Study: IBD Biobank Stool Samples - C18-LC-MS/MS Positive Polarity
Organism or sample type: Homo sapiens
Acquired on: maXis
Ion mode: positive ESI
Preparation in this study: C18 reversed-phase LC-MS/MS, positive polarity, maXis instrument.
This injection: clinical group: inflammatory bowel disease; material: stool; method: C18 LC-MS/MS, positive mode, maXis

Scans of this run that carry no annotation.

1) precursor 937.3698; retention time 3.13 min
strong (>30%): 607.2853 314.1389 294.1501
medium (5-30%): 937.3690 625.2377 624.2382 609.2900 608.2861 428.1355 409.1658 331.0868 315.1432 295.1548 266.1589 217.0965 212.1185 195.0924
weak (<5%): 610.2863 525.1760 391.1904 260.0628 218.0964

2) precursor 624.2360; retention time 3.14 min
strong (>30%): 621.9673
medium (5-30%): 539.9514 477.9413 455.9385
weak (<5%): 557.9590 540.9564 475.9440 393.9331

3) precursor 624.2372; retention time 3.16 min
strong (>30%): 621.9708
medium (5-30%): 557.9639 539.9553 477.9424
weak (<5%): 475.9482 455.9454 415.9289 413.9350 393.9322

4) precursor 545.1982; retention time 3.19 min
strong (>30%): 432.1276 425.1207 415.1035 414.1262 330.1149 311.1295 267.0954 245.0908 244.0981 240.0728 224.1057 215.0521 201.0916 197.0995 191.0221 187.0796 183.0902 146.0065 120.0636 101.0550
medium (5-30%): 343.1060 316.1148 254.0749 217.0861 208.0458 196.1212 177.0299 143.0962

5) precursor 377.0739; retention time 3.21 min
strong (>30%): 377.0723 243.0414 120.0563
medium (5-30%): 331.1493 303.0714 279.1185 255.0982 245.0474 244.0832 244.0462 234.1219 233.1218 216.0975 216.0756 214.0537 200.0429 197.0931 177.0252 175.0502 172.0567 171.0928 166.0520 155.0963 141.0720 141.0365 132.0537 122.0663 110.0490

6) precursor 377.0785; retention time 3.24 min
strong (>30%): 377.0799 243.0440 172.0552
medium (5-30%): 359.1210 252.0676 246.0297 244.0496 233.1301 233.0448 224.0951 217.0398 216.1043 216.0398 207.0256 200.0450 198.0294 197.1018 184.0619 181.0627 175.0546 159.0630 156.0443 145.0041 137.0378 134.0357 130.0416 120.0597 110.0511

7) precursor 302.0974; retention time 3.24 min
strong (>30%): 159.0634 132.0579
medium (5-30%): 256.0563 228.1456 202.0750 170.0287 160.0667 153.0234 146.0748 144.0545 143.0925 143.0463 142.0421 130.0414 125.0462 117.0350 116.0481 115.0345 114.0343
weak (<5%): 286.0481 203.1137 184.0700 172.0442 171.0336 167.0786 161.1058 108.9881 91.0374

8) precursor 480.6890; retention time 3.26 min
strong (>30%): 230.1006 215.1144 171.0929
medium (5-30%): 382.1493 323.1316 281.1351 258.0931 252.1159 251.1164 231.0800 229.1309 222.0971 188.0711 187.0813 187.0651 185.0686 185.0354 170.0391 169.0557 163.0202 159.0727 158.0599 144.0581 139.0701 136.0601 132.0654 129.0890 120.0664

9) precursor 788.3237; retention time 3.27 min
strong (>30%): 788.3246 473.1821 455.1737 403.1733 316.1501 197.1058
medium (5-30%): 770.3124 669.2812 652.2665 570.2234 535.1871 474.1866 456.1730 438.1427 437.1619 420.1373 386.1548 368.1493 351.1305 325.1449 299.1385 298.1397 282.1119 281.1293 254.1209 186.0648 185.0719 169.1141

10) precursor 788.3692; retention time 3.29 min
strong (>30%): 788.3697 473.2051 403.1937 316.1679 299.1522 197.1168 186.0758 169.1230
medium (5-30%): 771.3562 770.3572 669.3140 456.1924 455.1967 445.2134 438.1753 437.1877 420.1625 368.1678 360.1280 342.1185 341.1621 317.1694 298.1616 284.1427 282.1287 271.1588 254.1330 139.0413

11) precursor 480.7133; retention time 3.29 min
strong (>30%): 384.1672 215.1255 197.1182 187.0752 171.0999 163.0223 159.0829 137.0653 136.0696 120.0730 110.0680
medium (5-30%): 461.2059 314.1536 288.1191 281.1085 233.1508 226.0654 223.1427 218.1240 216.1275 187.1325 169.1218 165.0998 157.1253 153.0921 145.0150 129.0950 116.0632

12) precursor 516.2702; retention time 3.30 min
strong (>30%): 328.1653 300.1389 283.0408 229.1050 215.1275 213.1474 187.0945 187.0616 185.1520 159.0660
medium (5-30%): 485.2495 417.2057 353.1930 340.1006 326.1432 304.1292 256.0794 255.0518 201.1095 189.0713 185.1134 173.1165 163.0285 155.0740 155.0369 136.0661 130.0385 110.0632

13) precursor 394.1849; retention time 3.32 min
strong (>30%): 281.1053 235.0997 166.0807 120.0774
medium (5-30%): 329.1683 327.1516 282.1284 281.1542 271.0949 255.0994 245.1062 236.1071 229.1108 212.0757 201.1140 197.1206 186.0820 183.1083 169.0548 168.0723 158.0873 142.0663 140.0779 136.0734 117.0691 116.0684 110.0672 102.0534

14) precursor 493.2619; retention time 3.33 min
strong (>30%): 493.2653 266.0819 265.0771 187.1382 155.1120 137.0194
medium (5-30%): 476.2455 279.1312 279.0895 265.1234 257.0720 251.0655 229.1948 215.1324 214.1840 189.0468 183.1416 173.0852 169.1331 159.0695 150.0520 136.0702 130.0816 129.0950 120.0783 119.0446 110.0646 102.0511

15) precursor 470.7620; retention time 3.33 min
strong (>30%): 469.2236 421.1175 373.1595 372.1731 341.1343 314.1617 263.1368 262.1287 230.1503 229.1477 227.1658 226.1128 217.1090 200.1777 200.1327 199.1740 198.1153 183.1067 171.1084 156.0735 129.0990 120.0759 115.0834
medium (5-30%): 371.7553 306.1020 173.1093 169.0505 139.0512

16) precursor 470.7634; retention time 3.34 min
strong (>30%): 227.1670 226.1107 199.1728
medium (5-30%): 469.2260 455.1928 452.1959 390.1876 373.1591 372.1747 341.2037 341.1360 323.1285 263.1319 262.1310 244.0839 242.1010 229.1484 228.1269 227.1068 217.1113 212.0957 198.1154 195.1053 185.1577 185.0473 147.1065 129.0988 115.0839

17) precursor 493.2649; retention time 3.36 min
strong (>30%): 493.2671 265.0784 229.1916
medium (5-30%): 464.2416 422.2383 422.1932 348.1530 322.1351 271.0851 267.0902 266.0813 257.0713 252.0656 251.0618 201.1141 189.0480 188.1413 163.0313 155.1141 147.0734 138.0268 137.0187 136.0708 130.0448 120.0757 119.0459 116.0670 98.0910

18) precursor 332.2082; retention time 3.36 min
strong (>30%): 173.1234
medium (5-30%): 290.1896 251.1385 225.0124 223.1480 215.1321 204.0936 191.1276 178.1254 174.1253 166.0539 160.0444 157.0969 153.0631 146.0530 145.0841 130.0622 128.1055 110.0698 105.0662
weak (<5%): 270.0393 225.1082 136.0715 133.0411 127.1087 124.9954 116.0671 108.0784

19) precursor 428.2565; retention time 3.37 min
strong (>30%): 355.1868 244.1591 215.1324 197.1237 173.1232 129.0962
medium (5-30%): 272.1638 270.1746 258.1340 245.1644 226.1497 213.1519 209.0836 201.1145 188.1325 187.1391 185.1593 183.1048 171.1089 159.0903 155.1137 152.1010 147.1083 142.1180 136.0699 125.1020 120.0764 101.0674

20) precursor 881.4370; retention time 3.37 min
strong (>30%): 656.2781 655.2747
medium (5-30%): 881.4332 657.2834 559.2254 558.2239 508.2227 462.1705 371.1755 259.0836 195.1066 126.0505
weak (<5%): 734.3942 621.1859 461.1698 393.2689 379.1871 294.1743 277.0999 199.1738 167.1128 138.0458 98.0581

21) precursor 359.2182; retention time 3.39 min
strong (>30%): 201.1160 200.1333 183.1063 166.0839 156.0943 155.1132 141.0991 120.0766
medium (5-30%): 325.1726 279.1629 255.1605 228.1604 217.1118 213.1167 213.0846 202.1251 193.0605 184.1069 175.0347 170.0561 167.0785 156.0721 132.0984 132.0804 116.0642 113.1051 103.0487 98.0214

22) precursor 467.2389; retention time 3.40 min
strong (>30%): 231.1073 221.1220 219.1294 187.1390 176.1025 120.0773
medium (5-30%): 344.1889 316.1950 250.1227 249.1171 232.1102 222.1249 220.1326 215.1332 203.1111 201.1181 197.1233 188.1410 186.0861 177.1072 169.1297 159.0879 143.1172 136.0702 121.0820
weak (<5%): 216.1363 214.0792 177.0478

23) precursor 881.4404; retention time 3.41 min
strong (>30%): 656.2833 655.2784
medium (5-30%): 881.4404 878.3370 657.2823 559.2302 558.2274 513.1190 461.1797 371.1809 195.1076 126.0521
weak (<5%): 664.3485 657.9365 655.3687 536.2408 526.2327 515.2387 508.2210 464.6553 462.1884 394.1902 379.1935 365.1265 296.0408 259.0822 205.0927 169.1323

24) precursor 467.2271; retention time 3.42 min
strong (>30%): 249.1092 231.1011 221.1175 219.1241 187.1345 176.0982 120.0748
medium (5-30%): 415.7316 347.2143 345.1789 268.1514 232.1061 222.1175 217.1077 215.1273 214.0777 211.1334 203.1078 201.1119 199.0963 197.1177 188.1393 186.0815 183.1389 171.1010 159.0834 155.0754 121.0772

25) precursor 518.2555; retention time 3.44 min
strong (>30%): 518.2603 387.1672 360.1820 359.1743 341.1660 274.0896 217.0700 171.0650 143.1096
medium (5-30%): 369.1605 286.1231 258.1333 256.0824 246.0953 245.1737 240.1203 239.0514 230.0731 229.1434 217.1372 211.0912 202.0736 199.0622 190.0769 171.1032 142.1114 129.0971 129.0597

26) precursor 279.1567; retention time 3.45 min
strong (>30%): 120.0751
medium (5-30%): 184.0674 121.0770 103.0492
weak (<5%): 183.0577 166.0763 149.0157 119.0653 104.0540

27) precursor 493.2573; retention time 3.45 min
strong (>30%): 493.2575 265.0724
medium (5-30%): 476.2309 464.2320 450.2134 419.1756 322.1278 266.0758 257.0696 251.0583 229.1916 214.1813 189.0442 155.1099 137.0173 129.1329 120.0513 119.0429
weak (<5%): 465.2412 253.0728 252.0589 230.1902 190.0499 189.0753 187.1338 159.0808 120.0746 112.1069

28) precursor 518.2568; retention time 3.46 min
strong (>30%): 518.2535 387.1667 359.1726 341.1662 323.1567 274.0893 258.1323 256.0801 240.1241 217.0694 199.0587 163.0309 143.1109
medium (5-30%): 369.1573 360.1758 342.1601 286.1260 278.1155 215.1253 201.1118 189.0770 173.1189 173.0451 145.0536 129.0586 120.0760 110.0660 101.0673

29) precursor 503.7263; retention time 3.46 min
strong (>30%): 500.2543 423.1942 401.1907 371.1646 344.1632 287.1337 259.0967 257.1138 255.0963 244.1211 228.0876 227.0914 221.1144 201.1121 199.0973 195.1041 188.0987 172.0622 171.1029 155.0740 145.0526 136.0325 130.0456 127.0416 120.0743 118.0800 117.0613 110.0663

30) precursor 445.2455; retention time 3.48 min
strong (>30%): 187.0993
medium (5-30%): 231.1593 215.0927 188.1013 169.0900 142.0800 127.0798
weak (<5%): 216.0960 215.1275 185.1562

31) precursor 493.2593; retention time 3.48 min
strong (>30%): 493.2592 265.0735 229.1911
medium (5-30%): 476.2308 465.2389 464.2333 450.2203 348.1419 322.1292 266.0761 251.0580 214.1817 189.0457 155.1104 137.0161 120.0521 119.0439 112.1079 98.0914
weak (<5%): 419.1794 393.2066 271.0843 253.0755 252.0626 212.1666 169.1253 129.1330 113.0651

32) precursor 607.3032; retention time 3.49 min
strong (>30%): 371.1748 288.1442 270.1307 233.1386 201.1134 173.1210
medium (5-30%): 607.2992 571.2820 458.2039 440.1892 422.1835 372.1816 339.1484 309.1046 302.1551 284.1472 258.0960 245.1002 240.0875 234.1379 229.1441 215.1304 202.1173 189.0797 174.1231 171.0676 147.0678 143.0766

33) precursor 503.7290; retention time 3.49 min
strong (>30%): 344.1642 331.1136 325.2007 287.1386 245.1106 230.1268 227.0894 201.1137 199.0987 187.1339 172.0619 145.0538 136.0698 120.0763
medium (5-30%): 500.2597 458.1984 452.2431 302.1382 277.1816 258.1342 244.0830 228.0964 223.1353 221.1165 213.1166 169.1236 159.0922 130.0475

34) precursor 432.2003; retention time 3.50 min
strong (>30%): 316.1131 315.1259 270.1081 228.1207 211.0942 194.0696 188.0595 130.0579 117.0947
medium (5-30%): 334.1413 333.1393 229.1214 225.0913 205.0861 200.1280 189.0635 187.0779 183.1008 173.1171 170.0485 159.0816 152.0612 146.0515 138.0811 132.0736 129.0928 120.0738 101.0645

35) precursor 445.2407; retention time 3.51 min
strong (>30%): 215.0899 187.0969
medium (5-30%): 231.1570 215.1254 188.0989 185.1530 142.0782 127.0796
weak (<5%): 201.1123 170.0716 169.0853 141.0592 136.0666 120.0727

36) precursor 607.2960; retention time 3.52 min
strong (>30%): 296.1804 213.1114 197.1174
medium (5-30%): 396.2459 395.2431 367.2493 312.1729 297.1832 214.1141 198.1200 169.1238
weak (<5%): 492.2912 393.2266 170.1269 116.0639

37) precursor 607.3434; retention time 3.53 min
strong (>30%): 296.1775 213.1098 197.1158 169.1223
medium (5-30%): 396.2414 395.2390 367.2461 297.1802 214.1123 198.1181
weak (<5%): 607.3408 312.1707 170.1248 116.0627

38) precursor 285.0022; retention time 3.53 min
strong (>30%): 156.0008 108.0371
medium (5-30%): 132.0041 130.0072 109.0403 92.0433
weak (<5%): 157.0027

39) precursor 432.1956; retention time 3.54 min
strong (>30%): 316.1103 315.1227 270.1060 228.1182 194.0680 188.0563 173.1151 130.0583 117.0935
medium (5-30%): 318.1087 298.1010 252.0802 231.1568 211.0930 205.0794 200.1246 197.1145 196.1303 186.0758 183.1021 159.0792 157.0469 153.0599 146.0492 136.0650 132.0733 129.0569 110.0640

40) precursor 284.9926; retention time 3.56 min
strong (>30%): 155.9956 108.0336
medium (5-30%): 156.9976 130.0038 109.0367 92.0402

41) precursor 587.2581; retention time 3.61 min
strong (>30%): 457.6937 457.1925 429.1251 409.1768 408.6678 306.9753 300.0897 233.1440 204.0650 157.0404 129.0921 120.0688
medium (5-30%): 585.3071 460.1321 458.1912 446.1476 401.1281 397.1359 261.1314 260.1712 234.1460 216.0786 197.1119 171.0953 155.9989 147.0981 143.1048 126.0415

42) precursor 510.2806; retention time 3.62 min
strong (>30%): 296.1689 213.1033 197.1101 169.1173
medium (5-30%): 395.2307 367.2365 297.1726 215.1175 199.1248 198.1145 177.0380 172.1367 171.1297 170.1208 116.0595
weak (<5%): 410.0952 346.2017 337.1214 334.0991 312.1256 278.0894 253.1753 214.1083 213.0680 201.1037 150.0422 129.0923 120.0698

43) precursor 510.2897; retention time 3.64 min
strong (>30%): 296.1724 213.1061 197.1132 169.1202
medium (5-30%): 458.1332 429.2691 395.2353 354.1536 312.1650 297.1800 225.0869 223.0859 215.1237 214.1105 199.1287 198.1158 187.0942 183.0987 172.1367 171.1353 166.0469 159.0657 141.0947 136.0654 129.0934 116.0623 110.0640 102.0488

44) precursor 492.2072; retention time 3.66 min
strong (>30%): 306.1213 205.0813 188.0553 187.0928 159.0997
medium (5-30%): 307.1243 288.1292 260.1186 245.0728 242.1284 206.0834 189.0576 160.1024 159.0790 146.0484 144.0684 132.0693 130.0545 120.0702
weak (<5%): 474.1968 387.1713 270.1185 225.0833 217.0766 201.1073 188.0943 137.0135 129.0541

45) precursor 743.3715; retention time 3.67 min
strong (>30%): 416.1815
medium (5-30%): 743.3689 597.3137 529.2541 418.1778 417.1822 398.1694 397.2110 365.1848 319.1364 310.1884 301.1245 296.1358 282.1572 270.1233 249.0979 248.1056 230.0969 215.1220 201.1049 197.1112 177.0391 174.0804 171.0921 169.0852 147.0649 141.0892 130.0385

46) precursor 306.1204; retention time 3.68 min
strong (>30%): 197.1119 169.1195
medium (5-30%): 304.1794 296.1694 272.0021 236.0187 223.1609 213.1046 213.0697 199.1254 198.1166 198.0121 195.0930 184.0591 182.1093 177.0393 176.8396 174.0358 170.1234 161.0760 145.0168 143.0775 139.0853 136.0540 133.0206 116.0613 110.0623 107.0558

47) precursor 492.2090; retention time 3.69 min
strong (>30%): 306.1214 205.0816 188.0570 187.0933 159.1004
medium (5-30%): 307.1243 270.1251 270.0997 260.1194 246.0780 245.0723 243.0899 212.1011 206.0833 201.1068 189.0569 173.1141 169.1222 160.1031 146.0492 144.0692 137.0112 136.0658 130.0561 120.0716 114.0834 110.0623
weak (<5%): 180.0911

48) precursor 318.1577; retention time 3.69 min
strong (>30%): 188.0562 159.0795 146.0486 144.0694 132.0704
medium (5-30%): 254.1329 253.0744 205.0814 200.1313 193.0666 189.0580 175.1045 172.0522 170.0478 165.0545 164.0581 161.0758 160.0801 157.1231 148.0590 142.0538 136.0632 133.0719 130.0550 118.0549 113.0934 106.0580 75.9679

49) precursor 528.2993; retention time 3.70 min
strong (>30%): 213.1441 203.0871 185.1506
medium (5-30%): 316.1638 215.1239 214.1431 204.0885 200.1251 186.1547 183.1351
weak (<5%): 326.2208 301.1312 284.1038 235.0918 229.0991 228.1174 211.1282 187.1317 187.0919 186.0719 185.0788 175.0991 171.0962 158.0888 156.0672 130.0759 120.0722 110.0663

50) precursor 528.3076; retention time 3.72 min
strong (>30%): 213.1472 203.0897 185.1535
medium (5-30%): 229.1009 215.1261 214.1481 211.1316 204.0938 186.1569 129.0943 120.0722
weak (<5%): 447.2019 328.1553 326.2288 316.1690 249.1043 227.1597 227.0868 224.1210 207.0998 187.1367 187.0599 183.1360 182.0682 173.1182 171.1026 157.0856 156.0681

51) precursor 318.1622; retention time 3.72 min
strong (>30%): 188.0591 159.0806 146.0518
medium (5-30%): 274.0908 273.1649 220.1041 205.0830 189.0643 176.0905 172.0611 170.0487 167.0645 164.0591 161.0689 160.0630 156.0507 147.0556 144.0722 142.0565 137.0647 136.0678 133.0765 132.0724 130.0572 122.0511 121.1021 120.0745 117.0611
